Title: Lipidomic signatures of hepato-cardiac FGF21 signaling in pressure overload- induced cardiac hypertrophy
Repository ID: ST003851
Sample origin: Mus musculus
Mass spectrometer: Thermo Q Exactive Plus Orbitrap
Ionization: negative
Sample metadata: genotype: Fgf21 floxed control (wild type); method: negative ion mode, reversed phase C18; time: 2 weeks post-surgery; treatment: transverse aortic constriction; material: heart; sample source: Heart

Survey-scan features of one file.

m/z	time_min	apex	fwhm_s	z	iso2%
187.1060	7.74	6.9e4	21	-	-
291.0075	7.75	1.2e5	20	-	-
333.0185	7.75	9.3e4	25	-	-
265.0107	7.75	9.3e4	9	-	-
317.0070	7.75	8.2e4	32	-	-
192.9884	7.75	7.7e4	31	-	-
449.0070	7.75	7.5e4	31	-	-
477.0183	7.75	7.2e4	29	-	-
367.0207	7.75	7.0e4	16	-	-
348.9934	7.75	6.8e4	5	-	-
840.5767	7.77	3.6e5	12	1	16
876.4495	7.77	1.1e5	12	-	-
513.0191	7.77	1.0e5	35	-	-
794.5346	7.77	1.0e5	19	-	-
832.5135	7.77	9.9e4	10	1	-
547.0219	7.77	9.0e4	35	-	-
507.0284	7.77	8.0e4	8	-	-
569.0245	7.77	7.7e4	18	-	-
395.0352	7.77	7.3e4	12	-	-
597.0555	7.77	7.0e4	12	-	-
862.4557	7.78	1.2e5	8	1	-
273.0169	7.78	9.9e4	35	-	-
481.0131	7.78	8.4e4	44	-	-
421.0123	7.78	8.3e4	17	-	-
565.0491	7.78	8.3e4	34	-	-
445.0120	7.78	8.2e4	6	-	-
489.0380	7.78	7.7e4	11	-	-
517.0315	7.78	7.3e4	33	-	-
367.0040	7.79	6.8e4	13	-	-
571.0222	7.79	6.5e4	5	-	-
339.0085	7.81	1.1e5	12	-	-
627.0291	7.81	9.8e4	20	-	-
427.0213	7.81	6.8e4	6	-	-
899.5664	7.82	9.0e4	10	-	-
684.4978	7.82	7.2e4	11	-	-
760.5502	7.82	6.7e4	9	-	-
787.5981	7.83	3.4e5	10	1	-
863.4375	7.83	1.7e5	10	-	-
782.5348	7.83	1.5e5	11	1	-
1480.0379	7.83	1.3e5	7	1	82
597.0188	7.83	7.7e4	6	-	-
539.0348	7.83	6.5e4	7	-	-
331.0229	7.84	7.3e4	5	-	-
600.5216	7.85	8.8e4	18	-	-
230.9882	7.85	8.4e4	8	-	-
245.0041	7.85	7.3e4	9	-	-
284.9970	7.85	7.3e4	30	-	-
736.5521	7.86	1.8e5	13	1	-
339.2004	7.86	1.2e5	35	-	-
603.0478	7.86	7.9e4	31	-	-
453.0189	7.86	7.4e4	10	-	-
555.0293	7.86	7.4e4	22	-	-
353.0051	7.86	6.8e4	10	-	-
279.0064	7.86	6.5e4	8	-	-
248.9991	7.87	7.0e4	22	-	-
231.9311	7.89	1.5e5	5	-	-
1431.0275	7.89	1.0e5	7	-	-
731.4885	7.89	9.4e4	9	-	-
862.4368	7.89	7.2e4	12	-	-
605.0267	7.90	8.4e4	18	-	-
568.4953	7.91	2.5e5	6	-	-
760.5293	7.91	1.6e5	12	-	-
890.4651	7.91	1.3e5	8	1	-
812.4391	7.91	1.1e5	7	-	-
657.0381	7.91	8.5e4	5	-	-
485.0249	7.91	7.4e4	7	-	-
707.0530	7.91	7.3e4	9	-	-
751.0600	7.91	6.9e4	7	-	-
1465.0377	7.93	2.2e5	7	-	-
1430.0240	7.93	1.3e5	8	-	-
235.0031	7.93	8.9e4	58	-	-
311.1691	7.94	1.5e5	11	-	-
892.4049	7.94	1.3e5	13	-	-
799.5492	7.95	1.9e5	11	-	-
281.0056	7.95	7.0e4	17	-	-
894.4450	7.96	3.0e5	13	-	-
747.1784	7.96	1.3e5	9	-	-
1498.0445	7.96	1.2e5	7	-	-
889.4054	7.96	1.1e5	12	-	-
792.5686	7.97	1.7e5	10	-	-
159.9775	7.97	1.6e5	25	-	-
890.4044	7.97	1.3e5	11	-	-
886.4064	7.97	1.3e5	8	-	-
327.2332	7.97	7.6e4	14	-	-
850.4476	7.98	1.6e5	9	-	-
875.4639	7.98	1.0e5	6	-	-
641.0448	7.98	7.6e4	37	-	-
814.5011	8.00	2.5e5	10	-	-
745.8447	8.00	1.6e5	9	1	-
893.4079	8.00	1.1e5	10	-	-
865.4123	8.00	9.4e4	6	-	-
441.0209	8.00	6.7e4	4	-	-
891.4067	8.01	1.7e5	9	-	-
639.0293	8.01	7.4e4	32	-	-
557.0259	8.02	7.9e4	10	-	-
815.5044	8.03	1.3e5	12	-	-
524.2787	8.03	7.7e4	7	-	-
619.0219	8.03	6.9e4	37	-	-
860.5804	8.03	6.7e4	9	-	-
160.9726	8.04	1.6e5	81	-	-
